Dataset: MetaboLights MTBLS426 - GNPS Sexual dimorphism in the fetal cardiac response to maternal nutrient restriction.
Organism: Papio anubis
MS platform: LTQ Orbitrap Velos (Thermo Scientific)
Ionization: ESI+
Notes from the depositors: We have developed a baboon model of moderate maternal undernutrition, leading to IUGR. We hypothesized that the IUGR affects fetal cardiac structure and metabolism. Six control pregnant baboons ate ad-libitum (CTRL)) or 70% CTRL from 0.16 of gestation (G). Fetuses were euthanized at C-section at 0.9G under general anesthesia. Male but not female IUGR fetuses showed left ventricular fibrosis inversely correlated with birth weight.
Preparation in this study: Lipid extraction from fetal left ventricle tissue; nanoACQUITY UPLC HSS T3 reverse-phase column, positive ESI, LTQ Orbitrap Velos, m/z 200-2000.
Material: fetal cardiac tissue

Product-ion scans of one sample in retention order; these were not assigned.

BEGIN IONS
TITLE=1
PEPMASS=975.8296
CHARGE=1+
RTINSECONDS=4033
363.0067 6
407.4114 7
625.7436 6
650.6170 9
673.5564 6
718.0414 6
784.8186 11
793.7746 10
823.6794 6
837.9440 19
840.0477 6
874.0031 7
890.9106 18
891.9766 7
900.0864 6
903.6293 6
915.7244 25
919.2806 7
940.0210 10
943.7932 21
957.9682 100
958.9052 9
END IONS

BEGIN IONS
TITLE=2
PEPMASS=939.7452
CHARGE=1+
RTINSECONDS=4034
104.1067 17
184.0728 6
265.9933 5
335.2183 7
458.3145 5
582.3074 9
639.3801 6
640.3875 12
641.3802 68
655.4909 12
657.5052 6
678.5328 10
799.6401 8
802.5255 23
819.5496 4
820.5375 31
851.6724 17
861.6010 13
862.5492 12
879.6113 19
921.7471 10
939.7583 100
END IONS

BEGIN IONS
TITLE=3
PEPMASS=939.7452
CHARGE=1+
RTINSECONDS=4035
335.3817 6
637.6341 3
639.5540 14
640.5412 12
641.5724 88
642.6127 15
655.6805 18
656.7664 5
657.7336 7
686.7905 4
769.8506 12
770.8414 17
799.9158 13
851.9545 17
862.9412 4
877.9332 8
879.7828 100
880.7657 28
881.8196 5
897.8627 3
921.8986 91
922.8669 40
END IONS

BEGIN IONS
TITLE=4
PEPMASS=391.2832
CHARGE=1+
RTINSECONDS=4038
71.0589 11
113.0543 23
148.9793 100
166.9815 25
261.0454 10
277.8858 1
279.1673 82
373.3736 4
END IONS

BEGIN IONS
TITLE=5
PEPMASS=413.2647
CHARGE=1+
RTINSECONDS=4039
129.0223 3
149.0946 3
171.0066 6
188.8502 5
255.2925 7
268.3230 7
269.1837 4
301.1855 100
302.2474 11
313.3412 4
321.2800 4
337.2051 4
341.7781 3
351.3586 4
353.3677 8
355.2283 5
367.2696 4
371.2082 3
395.3708 47
396.7295 5
397.3440 3
403.9424 4
END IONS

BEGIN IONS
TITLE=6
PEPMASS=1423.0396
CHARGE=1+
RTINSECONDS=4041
617.8508 34
796.7427 49
858.7323 57
931.6399 36
1061.8629 57
1065.1456 79
1079.8817 60
1137.2235 75
1152.4476 37
1200.0143 48
1280.5927 100
1282.3143 67
1303.4669 41
1351.7280 41
1361.4760 58
1362.8386 41
1364.4518 67
1380.3781 44
1391.1010 36
1395.8896 34
1401.0717 77
1405.7219 97
END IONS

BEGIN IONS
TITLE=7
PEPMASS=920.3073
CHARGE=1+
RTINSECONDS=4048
147.0655 13
149.0448 63
167.0556 13
184.0733 38
207.0321 20
209.0115 6
221.0844 100
225.0429 91
239.0950 40
264.2685 6
281.0512 42
285.0101 8
287.9557 5
295.1031 8
299.0614 48
341.0171 5
355.0716 8
654.6183 8
842.5007 11
844.6524 5
860.5461 4
861.5488 4
END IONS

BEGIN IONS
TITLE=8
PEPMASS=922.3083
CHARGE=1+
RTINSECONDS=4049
149.0447 61
184.0733 31
207.0327 13
221.0842 100
222.0851 27
223.0811 21
225.0426 79
226.0423 13
227.0391 17
239.0948 43
281.0509 33
295.1029 18
299.0616 34
319.2241 18
639.4933 30
654.6158 38
738.5294 83
739.5338 47
778.6064 40
837.6750 13
845.6659 16
863.5255 22
END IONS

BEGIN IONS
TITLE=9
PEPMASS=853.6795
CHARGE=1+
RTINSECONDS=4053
184.0376 5
301.2716 2
537.6392 4
551.7834 2
552.6962 4
577.6409 2
579.8202 5
670.1489 2
670.8263 6
711.7950 3
712.8267 20
764.9901 3
768.7696 9
793.9181 10
794.7247 100
795.8278 5
810.9913 3
811.9128 2
835.3566 5
836.0378 11
837.0179 4
838.1079 4
END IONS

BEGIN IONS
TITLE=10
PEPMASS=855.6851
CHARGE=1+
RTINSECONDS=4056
471.5187 9
526.9042 8
539.8080 9
567.8230 8
573.5719 9
581.7377 19
582.7123 9
599.7057 8
672.8639 13
692.1121 11
692.9780 25
704.1327 8
714.8839 23
770.7982 22
795.7660 35
796.8327 80
797.9097 24
804.6602 7
812.8014 8
837.1439 17
838.0717 100
839.0790 8
END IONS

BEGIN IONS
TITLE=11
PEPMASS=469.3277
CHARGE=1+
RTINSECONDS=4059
170.9478 8
213.1723 8
284.2143 6
315.2874 9
329.2073 91
330.2291 19
353.4058 10
395.4333 11
407.2742 7
409.4512 19
410.3648 20
411.2770 11
427.4544 7
430.3821 86
431.3127 22
439.3389 58
440.1047 70
442.6677 7
451.5060 79
452.4489 100
453.8822 6
460.5491 67
END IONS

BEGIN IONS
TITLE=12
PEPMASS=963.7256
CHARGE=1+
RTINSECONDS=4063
93.0695 2
95.0851 3
104.1067 2
107.0854 2
109.0646 10
121.1007 3
123.1159 2
133.1005 1
146.9815 2
159.1169 1
165.1272 27
235.1690 16
273.2202 2
289.2159 2
291.2317 100
329.2487 2
330.9615 2
347.2580 6
359.2173 1
679.4904 1
844.6593 1
930.6970 2
END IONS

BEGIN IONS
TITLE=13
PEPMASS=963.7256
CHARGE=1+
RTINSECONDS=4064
291.2645 26
347.2681 22
641.4985 3
655.5771 100
679.6409 2
713.8074 2
743.7041 2
841.4576 3
844.8044 6
845.8243 3
870.8611 4
879.8265 4
901.5625 3
903.7882 7
904.8317 2
913.0615 2
927.7549 3
928.9062 5
930.9223 10
931.8197 8
945.9102 34
946.9647 8
END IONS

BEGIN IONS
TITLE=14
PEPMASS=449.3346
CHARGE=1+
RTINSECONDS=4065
85.0638 17
100.1226 9
123.1392 6
141.1353 58
142.1050 42
143.0659 11
150.0637 14
287.7315 6
289.2219 21
290.2279 40
291.2558 45
308.3391 17
309.2849 39
363.2220 5
375.4298 5
389.4589 21
391.3455 12
410.4847 25
431.4959 100
432.3969 15
433.2910 8
440.5186 18
END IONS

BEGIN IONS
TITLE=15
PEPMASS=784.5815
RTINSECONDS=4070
184.0325 100
185.0223 2
262.3196 7
264.3236 2
392.4175 1
500.5505 1
502.6730 6
522.5420 1
528.6197 15
529.5109 1
600.7037 2
601.7545 10
643.7171 2
723.6913 2
724.7183 21
725.6859 39
741.6197 1
765.9716 2
766.9880 3
767.6661 1
END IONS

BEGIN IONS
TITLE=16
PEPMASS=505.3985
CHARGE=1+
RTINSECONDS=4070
97.1002 100
109.1006 61
121.0993 68
123.1163 77
128.0618 60
137.1325 63
165.9294 63
217.0018 57
263.1685 51
274.1180 52
365.0018 72
414.4139 52
458.3529 68
END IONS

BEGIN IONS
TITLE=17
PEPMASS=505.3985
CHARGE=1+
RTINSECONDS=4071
125.0054 4
133.0786 7
164.0731 4
227.1966 9
253.2907 7
255.2567 4
271.2125 4
277.3223 4
347.8163 4
383.4036 4
411.4326 4
434.4510 7
445.4122 8
446.4500 8
447.4523 11
470.4603 4
474.6848 6
477.4447 5
483.9337 5
487.5180 100
496.2227 17
497.0587 22
END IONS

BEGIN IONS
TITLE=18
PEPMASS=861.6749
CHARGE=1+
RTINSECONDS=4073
197.1422 16
397.4362 15
478.5823 15
529.7446 14
545.1920 14
550.7689 14
576.7009 46
577.7763 24
579.7137 28
589.7738 13
602.8444 32
604.7758 29
605.5403 32
606.4125 16
678.7582 14
801.9875 50
802.8536 93
826.0457 20
826.9631 13
830.0398 28
843.9716 100
844.8088 50
END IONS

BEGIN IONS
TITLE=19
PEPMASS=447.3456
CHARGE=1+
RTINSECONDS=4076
83.1047 2
85.0580 25
99.0434 22
141.0486 82
148.9626 8
166.9973 2
287.1521 1
289.0756 100
307.1887 38
END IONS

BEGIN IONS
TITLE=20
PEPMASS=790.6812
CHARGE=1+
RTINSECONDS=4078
184.0302 96
185.0758 10
491.5594 35
493.5501 45
495.5567 13
517.5695 57
519.5806 48
521.5854 13
545.6080 19
547.6036 31
549.6218 12
573.7205 11
575.6539 100
577.6703 13
603.6982 20
605.6816 41
649.7122 55
731.7127 11
747.6824 34
755.8563 14
772.9982 11
773.8730 58
END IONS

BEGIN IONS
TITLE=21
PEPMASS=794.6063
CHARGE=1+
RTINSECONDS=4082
183.9921 57
184.8097 1
495.5705 1
515.6095 1
523.6010 4
526.5196 6
539.4647 1
541.5734 3
549.5952 2
589.6517 2
597.6214 2
611.6982 5
651.7641 2
652.7631 4
653.6912 58
670.8159 2
734.5438 6
735.6664 100
736.6425 2
776.0486 1
776.8818 2
777.7629 2
END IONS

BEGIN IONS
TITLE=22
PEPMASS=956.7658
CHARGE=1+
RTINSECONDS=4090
325.3277 18
441.4368 15
457.3986 15
579.6608 16
649.8082 17
748.6522 27
797.8553 22
815.8926 21
825.9092 17
833.7664 17
839.8843 18
857.8686 33
871.9963 21
875.8737 62
879.7936 63
896.7787 32
897.8322 24
907.9310 100
921.9922 27
938.0800 31
939.0797 52
940.0163 15
END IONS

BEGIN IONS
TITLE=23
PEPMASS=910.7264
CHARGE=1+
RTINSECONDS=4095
504.5208 37
505.4461 12
506.5573 14
577.6998 13
579.7359 23
581.7425 13
593.5779 25
605.8095 32
623.7925 12
626.4937 29
650.7916 27
817.8085 13
825.9164 14
847.8347 27
849.5313 23
850.7302 100
851.7859 43
863.8196 21
878.9384 21
892.3811 26
893.2646 37
893.9380 40
END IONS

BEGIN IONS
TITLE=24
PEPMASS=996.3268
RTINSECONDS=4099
221.1458 32
222.1089 13
223.0850 11
281.0797 12
295.1552 30
296.1806 27
369.4217 21
371.2739 26
658.8214 95
673.7947 13
739.8642 11
908.2431 33
909.1766 22
934.1697 15
936.1129 21
937.2133 10
937.9364 20
950.1113 15
954.0333 13
978.1403 94
979.1642 100
979.9966 12
END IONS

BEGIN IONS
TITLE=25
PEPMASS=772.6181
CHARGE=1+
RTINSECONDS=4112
184.0186 100
490.5371 3
493.4868 3
504.4744 11
508.5019 3
515.5527 24
516.5250 9
517.5588 13
518.5410 3
521.6532 4
543.6404 25
544.5797 9
545.6431 5
546.5748 3
571.6144 8
572.6627 3
599.7330 14
600.7564 7
631.7886 9
712.7866 3
729.7246 8
754.9805 4
END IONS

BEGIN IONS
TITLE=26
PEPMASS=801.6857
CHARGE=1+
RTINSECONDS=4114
184.0135 100
185.0676 2
547.5959 2
549.5703 1
660.7857 1
677.7299 1
741.9288 1
758.7670 1
759.7890 2
782.9435 3
783.8640 23
784.8992 1
END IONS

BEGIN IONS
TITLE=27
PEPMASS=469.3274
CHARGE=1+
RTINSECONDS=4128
137.0217 4
171.0561 4
203.2274 5
213.1438 4
329.2541 100
330.2771 34
343.3863 5
363.7048 5
387.2751 4
397.4664 7
409.3220 51
410.2986 26
411.4087 8
427.6619 8
430.8276 71
433.3758 7
440.4904 4
442.2270 4
450.8605 16
451.5329 71
460.7743 48
461.5640 6
END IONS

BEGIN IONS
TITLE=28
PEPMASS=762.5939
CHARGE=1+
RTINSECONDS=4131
184.0229 100
185.0049 13
186.0890 6
378.3377 3
505.4014 1
506.5602 2
524.5891 1
621.6353 7
719.5614 5
720.8625 1
727.8179 1
744.7281 10
745.7178 4
END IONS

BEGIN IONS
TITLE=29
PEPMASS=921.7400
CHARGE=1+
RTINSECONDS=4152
573.7292 10
574.6848 20
575.6957 16
576.6659 19
577.7254 13
599.6309 40
600.6639 74
601.7297 64
602.6532 55
603.7234 29
621.6748 14
622.6518 19
623.6698 20
624.6144 34
625.6620 27
626.6783 11
837.7629 17
864.9609 11
887.8903 14
904.2842 10
904.9278 85
905.9023 100
END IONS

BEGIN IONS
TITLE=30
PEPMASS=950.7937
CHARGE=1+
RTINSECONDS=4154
91.0536 17
181.8203 15
271.7975 18
280.3493 15
283.9586 16
313.2773 23
351.2285 23
364.9868 16
413.0921 18
448.5315 15
580.6603 18
599.5077 29
621.4888 86
622.4952 42
623.5029 42
645.4852 100
646.4883 36
674.0613 17
693.4859 84
694.4875 47
705.1556 19
897.2693 15
END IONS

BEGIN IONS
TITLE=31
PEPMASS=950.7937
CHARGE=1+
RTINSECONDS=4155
313.3193 3
599.7223 4
621.6567 100
622.6121 64
623.5501 20
645.6090 91
646.6030 55
647.6210 18
671.6878 10
672.7339 5
673.7030 4
693.6573 76
694.7037 56
695.5800 14
877.0391 3
891.0547 3
892.0876 5
892.9487 3
915.9661 3
932.2856 5
933.1106 6
934.0502 5
END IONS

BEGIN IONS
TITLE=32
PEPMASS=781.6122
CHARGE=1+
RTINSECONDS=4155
196.9936 100
237.1589 7
507.4772 9
508.5790 7
509.5353 30
510.5134 21
521.4718 13
522.5392 10
523.5228 10
529.6188 10
535.5037 14
536.6190 8
571.6975 14
585.6835 21
597.5889 14
671.5948 8
685.5510 11
699.6801 16
721.6646 11
722.6683 9
749.6818 27
763.7037 17
END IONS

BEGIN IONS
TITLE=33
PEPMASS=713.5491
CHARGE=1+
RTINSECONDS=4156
197.0226 100
203.1645 4
237.0581 9
271.2945 6
461.4984 8
503.5314 15
509.4653 5
515.5336 5
517.5231 15
521.5059 4
529.6464 11
535.4449 6
549.5053 5
563.4852 6
577.5272 6
589.5453 6
603.4960 8
617.5217 9
631.5670 17
643.5414 6
681.6234 27
695.6750 23
END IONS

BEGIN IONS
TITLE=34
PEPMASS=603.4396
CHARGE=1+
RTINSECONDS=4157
169.0537 4
197.0440 100
211.0999 4
229.2039 4
237.1099 7
255.2279 4
283.2670 4
351.4293 6
393.4532 8
407.4566 10
419.4502 10
439.4538 4
479.4550 3
493.4587 7
507.4727 8
521.5771 6
533.5981 5
547.6551 4
553.6172 4
571.5539 29
575.6278 6
585.5925 24
END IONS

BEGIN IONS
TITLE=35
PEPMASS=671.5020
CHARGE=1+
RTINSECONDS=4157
197.0432 100
229.1896 4
237.1107 8
269.2567 4
271.2440 3
419.4713 9
421.4472 4
461.5374 11
475.5679 15
487.5498 12
507.5779 5
521.5935 4
547.5306 5
561.6203 6
575.6154 8
589.6809 7
601.6017 4
615.5850 5
639.6313 36
640.6805 4
643.7956 6
653.6695 26
END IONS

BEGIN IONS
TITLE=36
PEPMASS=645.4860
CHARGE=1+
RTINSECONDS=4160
151.0349 4
153.9957 4
163.0546 4
197.0609 100
211.0930 4
217.2248 4
237.0996 7
269.3178 4
435.5022 10
437.5015 3
461.5333 12
467.5097 4
481.5881 6
495.5208 5
509.5721 7
521.5195 4
535.6458 9
549.5089 9
563.6236 9
589.5447 4
613.6151 25
627.6018 28
END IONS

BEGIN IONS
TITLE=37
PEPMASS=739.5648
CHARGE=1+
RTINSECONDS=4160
168.9390 8
197.0314 100
237.0733 10
241.1476 5
283.2521 7
379.3472 6
487.5740 11
509.4947 6
529.5888 19
543.5847 26
555.5583 17
577.6037 6
589.5672 5
615.4734 7
629.5930 8
643.6202 12
657.7162 10
669.6511 6
683.6399 5
707.6340 47
711.6059 9
721.7480 26
END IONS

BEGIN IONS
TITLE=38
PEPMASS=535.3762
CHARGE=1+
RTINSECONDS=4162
189.1552 3
197.0323 100
211.1532 4
215.1964 4
217.1803 4
237.0746 12
257.2366 3
269.3273 3
283.2498 9
285.3017 4
299.3061 8
331.2339 3
339.4184 10
351.3456 8
425.3514 5
439.3588 7
453.4293 5
471.4438 4
479.5191 4
503.4373 31
507.5587 7
517.4644 31
END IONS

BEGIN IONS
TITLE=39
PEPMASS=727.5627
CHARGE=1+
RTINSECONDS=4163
197.0356 100
237.1215 8
367.3402 9
441.4171 5
475.4827 10
481.4354 5
509.4868 10
517.5796 13
531.6387 17
535.5551 7
543.5997 14
549.5161 6
563.5531 6
577.4991 10
603.5783 9
617.5295 11
631.6058 7
645.5881 8
671.6920 6
695.6923 34
696.7993 7
709.7234 36
END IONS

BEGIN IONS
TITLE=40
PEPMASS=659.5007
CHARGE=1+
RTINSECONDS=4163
197.0120 100
203.1919 4
217.1527 4
237.1433 7
271.1907 5
313.2653 5
339.3983 4
353.4343 7
407.4630 7
449.4986 9
463.4849 9
481.3912 5
507.5110 5
509.4290 8
535.4634 8
549.5006 6
563.5311 13
577.5193 11
627.6252 28
628.7294 7
641.5844 49
642.6511 7
END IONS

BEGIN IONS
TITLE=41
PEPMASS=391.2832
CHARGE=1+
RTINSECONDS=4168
71.0761 12
113.0596 23
148.9820 100
167.0008 24
261.0512 12
277.8798 1
279.1726 86
373.4294 4
END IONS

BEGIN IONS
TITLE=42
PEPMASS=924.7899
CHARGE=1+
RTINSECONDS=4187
287.2735 3
313.3716 4
314.3173 3
575.6979 9
576.6652 18
577.6951 12
601.7129 23
602.7063 58
603.6830 39
604.7095 3
605.6945 3
623.7113 4
624.6906 15
625.6864 18
626.7056 23
627.6899 19
649.6996 6
650.6997 19
651.6943 17
889.9615 6
906.9401 45
907.9620 100
END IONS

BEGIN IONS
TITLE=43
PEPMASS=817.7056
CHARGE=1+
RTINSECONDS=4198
184.0274 100
185.0174 21
185.9883 10
487.5518 1
561.6541 3
563.7677 3
575.8018 2
758.0881 3
758.8005 8
759.8589 2
799.8293 32
800.8398 2
802.0198 1
END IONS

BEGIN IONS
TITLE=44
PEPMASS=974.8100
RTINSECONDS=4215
311.3048 3
313.3065 5
339.3637 6
341.3218 4
601.6266 6
623.6715 4
625.6643 27
627.6746 32
628.6660 11
629.6804 60
631.7591 3
649.6837 7
651.6428 9
652.7311 8
653.7188 53
655.7910 5
673.6566 5
675.6789 19
677.7658 3
701.7009 16
939.9292 9
957.9708 100
END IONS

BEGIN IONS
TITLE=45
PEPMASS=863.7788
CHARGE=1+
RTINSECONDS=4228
197.0320 63
287.3439 35
313.3220 59
339.4188 30
525.6080 38
533.6399 69
551.6886 94
563.6516 44
564.7463 26
565.7191 33
566.7499 33
569.7111 33
576.7471 24
577.6320 40
589.6937 28
590.6317 24
592.6816 26
607.6840 33
828.9688 28
831.8663 36
845.8378 100
846.8975 61
END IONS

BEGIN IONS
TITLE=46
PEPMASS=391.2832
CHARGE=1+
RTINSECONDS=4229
71.0382 12
113.0242 26
148.9622 100
166.9639 23
260.9684 13
278.2699 3
279.1433 90
373.3997 4
END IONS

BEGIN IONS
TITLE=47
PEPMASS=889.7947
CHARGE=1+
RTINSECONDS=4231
515.6258 27
532.5988 27
533.6429 39
549.5853 50
550.6315 35
551.5517 32
552.6180 29
559.6715 42
578.7024 33
589.7021 25
590.6959 31
591.7141 56
606.5698 23
611.7936 24
619.6695 28
623.5988 24
830.8589 28
832.7083 39
855.8600 33
872.0859 24
872.9897 100
873.8981 65
END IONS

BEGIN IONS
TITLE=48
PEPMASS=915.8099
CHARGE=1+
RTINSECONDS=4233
351.3714 8
565.7269 7
575.7766 9
577.7173 10
587.6476 28
591.8281 9
604.9421 11
605.7883 13
614.8042 13
615.6754 12
616.8401 14
617.7689 12
618.8145 11
627.7419 13
641.7275 8
645.6462 33
659.7792 28
673.6354 8
856.0536 8
897.1841 17
898.1125 100
899.0668 72
END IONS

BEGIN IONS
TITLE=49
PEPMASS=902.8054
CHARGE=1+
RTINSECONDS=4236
339.4202 2
340.3997 2
576.4689 1
577.6443 1
578.6450 1
601.6307 32
602.6541 100
603.6360 99
604.6345 38
605.6296 36
606.4004 1
619.6827 1
628.6447 1
630.6528 2
631.6983 1
867.0297 2
867.9161 10
884.9170 18
885.9211 75
END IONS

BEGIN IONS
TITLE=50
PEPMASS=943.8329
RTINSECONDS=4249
563.6822 13
577.6088 11
599.6801 12
601.5618 20
603.6338 19
611.6091 8
613.5859 6
627.6890 11
647.6667 9
661.6906 36
662.6276 15
663.5450 12
673.5660 36
674.4911 7
687.7646 7
865.8624 7
880.7817 6
883.8581 100
884.8065 13
925.1549 18
926.0101 44
926.8745 15
END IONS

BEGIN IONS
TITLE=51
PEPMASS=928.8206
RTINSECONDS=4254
577.6441 5
578.6490 13
579.6348 9
582.6699 5
601.6304 8
602.6312 5
603.6624 12
604.6703 20
605.6523 14
626.6387 10
627.6550 16
628.6702 28
629.6697 24
630.6610 11
631.6435 8
645.5703 8
654.6770 10
655.6823 10
673.6427 7
893.9395 10
911.0424 45
911.9320 100
END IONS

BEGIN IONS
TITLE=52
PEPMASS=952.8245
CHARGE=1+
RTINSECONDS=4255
293.2946 3
311.2722 5
312.2706 6
601.6974 6
603.6911 17
604.7205 17
605.7277 55
606.7034 100
607.6807 43
627.7748 4
629.7038 7
630.7107 4
649.7267 6
650.7111 16
651.6902 14
652.7038 13
653.7022 28
655.7175 9
679.7762 4
917.9553 6
935.0051 27
935.9782 81
END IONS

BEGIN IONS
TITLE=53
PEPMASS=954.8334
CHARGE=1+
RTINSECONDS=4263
577.7002 9
578.7048 13
579.6953 6
603.6834 13
604.6959 26
605.7015 14
607.7238 6
627.7043 6
652.7151 9
653.7120 19
654.7036 35
655.7274 26
656.7424 8
671.7409 8
673.6908 7
679.7653 6
680.7344 16
681.7186 9
918.9980 5
919.9543 6
936.9716 85
937.9681 100
END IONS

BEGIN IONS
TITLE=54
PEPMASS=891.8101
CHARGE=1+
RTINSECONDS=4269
95.0854 20
126.0861 7
149.1352 7
184.0730 100
199.8749 8
275.2121 7
283.2560 7
287.3208 8
313.2538 10
341.3017 10
533.4685 14
534.4797 10
552.4815 17
554.4993 8
578.4410 8
589.4114 8
634.8555 8
667.8059 9
678.7963 8
711.8934 9
714.7927 8
726.5656 9
END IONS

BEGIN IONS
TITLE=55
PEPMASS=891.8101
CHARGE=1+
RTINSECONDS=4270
533.6886 59
534.6636 44
551.7020 100
552.7599 81
577.8448 37
591.5671 87
592.7882 50
593.7671 51
594.7693 34
595.8212 46
603.8447 46
604.9816 56
605.7828 51
607.6699 61
609.7056 50
623.7395 40
636.9479 39
834.9161 43
857.9640 52
874.1401 52
875.0347 88
875.9631 100
END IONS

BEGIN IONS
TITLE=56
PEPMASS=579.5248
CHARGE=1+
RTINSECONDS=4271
123.0993 9
135.1023 13
136.0891 6
137.0861 12
149.1192 10
150.1215 5
151.1214 11
163.1564 6
165.1426 11
221.2411 8
222.2401 5
239.2684 61
240.2509 43
247.2709 24
248.2660 24
265.2855 98
266.2768 100
267.2768 19
313.3363 18
314.3418 19
321.3174 13
322.3349 18
END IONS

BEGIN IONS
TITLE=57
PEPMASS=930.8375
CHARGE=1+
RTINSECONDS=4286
577.6257 4
578.6266 6
579.6703 4
601.6667 9
602.6318 20
603.6340 23
604.6344 23
605.6396 17
606.6477 8
607.6579 5
627.6457 7
628.6939 18
629.6680 33
630.6713 55
631.6734 51
632.6624 21
633.6644 19
656.6676 10
657.6567 10
895.9103 12
912.9263 39
913.9314 100
END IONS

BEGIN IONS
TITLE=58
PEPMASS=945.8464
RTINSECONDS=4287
601.7332 67
603.6509 84
605.7030 36
613.6344 11
615.8194 8
623.7240 22
624.7188 25
641.8058 9
647.7064 14
649.8212 11
661.7681 31
662.6542 11
663.6852 22
675.7357 33
676.6870 13
689.0835 8
689.8344 10
886.0652 100
887.7838 16
927.3732 14
928.1370 58
929.1325 17
END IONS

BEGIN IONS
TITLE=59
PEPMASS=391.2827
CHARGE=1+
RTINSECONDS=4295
113.0746 22
148.9625 100
166.9798 23
261.2285 9
277.2876 1
279.1310 83
279.9807 1
292.1783 1
END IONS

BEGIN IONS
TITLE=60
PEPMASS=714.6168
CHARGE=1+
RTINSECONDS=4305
369.4399 100
378.4640 1
441.5090 3
551.6797 3
655.6713 1
695.9267 1
696.9200 6
697.7740 16
END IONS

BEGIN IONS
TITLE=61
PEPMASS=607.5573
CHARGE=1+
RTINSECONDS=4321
134.9980 10
136.0945 6
137.0656 12
149.0593 10
151.1542 16
165.1630 10
179.1822 7
247.2098 29
248.2021 26
249.2237 25
265.2415 92
266.2602 86
267.2084 100
268.2982 36
321.2863 15
322.2912 17
323.3345 9
341.3376 15
342.3486 15
532.6267 21
550.8828 9
551.5123 15
END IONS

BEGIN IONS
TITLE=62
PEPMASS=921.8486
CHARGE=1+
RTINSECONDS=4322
575.7398 17
576.6693 14
577.6255 62
579.6735 100
583.6802 16
593.7275 12
599.9727 14
605.6859 62
620.7205 11
621.7576 14
622.8090 11
639.7071 17
647.7189 11
665.8405 11
683.7581 13
836.9256 19
861.7005 28
862.6515 17
863.7841 22
903.3980 21
904.0963 35
904.9278 40
END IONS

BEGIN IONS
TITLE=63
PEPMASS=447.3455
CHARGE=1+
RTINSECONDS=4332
83.1193 2
85.0553 24
99.0513 20
141.0608 82
148.9680 8
167.0540 1
289.1123 100
307.2216 38
411.4523 1
431.2190 1
END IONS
